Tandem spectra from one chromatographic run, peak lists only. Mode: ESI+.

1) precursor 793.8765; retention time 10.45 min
m/z|Height
115.0755|3.7
175.1262|3.8
186.1260|4.6
287.1855|5.2
433.2870|4.2
740.4937|5.0
744.8413|4.3
745.5031|3.7
759.5252|4.1
760.1938|4.1
774.1968|11.4
774.5403|4.4
774.8574|7.0
789.2004|3.9
789.5414|13.7
789.8757|31.6
790.2062|10.6
790.5524|9.0
791.5197|4.8
791.5510|4.1
792.2130|8.7
793.8777|100.0

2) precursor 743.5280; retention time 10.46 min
m/z|Height
117.0920|13.6
175.1363|14.1
228.8206|8.6
273.2016|10.1
351.2208|18.2
409.7639|13.8
429.2694|12.0
467.3103|12.0
621.4250|13.0
679.4583|11.8
725.5186|13.2
725.8238|32.6
727.4953|8.6
729.8289|8.6
739.7654|9.0
740.1695|90.7
740.2318|15.9
740.5074|100.0
740.8457|85.0
741.1694|17.6
741.4968|8.8
741.8426|9.3

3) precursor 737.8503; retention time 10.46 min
m/z|Height
157.0989|35.3
175.1291|52.7
215.1386|29.9
247.8310|50.9
267.1741|32.3
380.2443|39.5
389.2526|47.9
438.2857|35.9
447.2875|34.7
458.3131|31.1
467.3082|41.9
467.8102|41.3
496.3250|34.1
525.3620|29.9
554.3824|41.3
621.4138|43.1
734.0262|31.1
734.8255|55.7
735.1568|92.2
735.5001|56.9
735.8359|100.0
736.0276|37.1

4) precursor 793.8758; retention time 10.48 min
m/z|Height
99.0826|2.5
101.0959|2.6
302.7029|2.4
438.3028|4.3
496.3368|3.5
622.4034|2.5
726.1705|4.1
745.5147|2.8
750.2449|2.4
774.2073|2.4
774.5298|7.5
789.5375|15.0
789.8770|11.0
790.2002|11.7
790.5071|3.8
790.8751|3.9
791.0428|4.3
791.2131|3.6
791.5469|5.1
791.8769|8.2
792.2086|13.3
793.8754|100.0

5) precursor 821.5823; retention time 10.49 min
m/z|Height
117.0939|28.5
175.1317|33.7
215.1459|23.8
223.1425|27.3
309.8552|23.8
526.3411|25.0
554.3735|28.5
623.4081|23.8
692.4996|25.6
745.4956|26.2
774.8503|22.7
787.7796|26.2
795.5354|24.4
817.5353|48.8
817.8891|96.5
818.0621|40.7
818.2184|100.0
818.5573|79.6
818.8888|59.9
819.0485|33.1
819.2161|41.3
819.5698|36.6

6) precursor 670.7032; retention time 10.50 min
m/z|Height
157.1167|14.7
165.1181|14.3
166.1286|14.7
228.8099|13.4
233.1780|19.3
244.1727|13.9
293.6911|15.1
297.1950|13.9
322.7145|17.2
604.9151|13.9
634.1949|13.9
666.9397|15.5
667.1980|38.3
667.3968|18.9
667.5011|16.4
667.5634|29.0
667.9542|15.1
668.1837|16.8
668.3439|21.0
668.5468|20.2
668.7903|16.0
670.6948|100.0

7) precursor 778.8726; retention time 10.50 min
m/z|Height
143.1073|7.1
175.1311|5.2
670.9387|4.5
679.4742|4.8
725.4926|8.3
725.8309|9.1
745.1548|4.7
759.5177|12.3
759.8503|20.2
760.1707|7.1
760.2034|6.6
774.1854|8.5
774.5302|33.0
774.8615|100.0
775.1996|58.9
775.5293|47.5
775.8638|8.8
776.0666|8.0
776.5327|6.4
776.7556|4.9
777.2075|6.2
778.8619|53.9
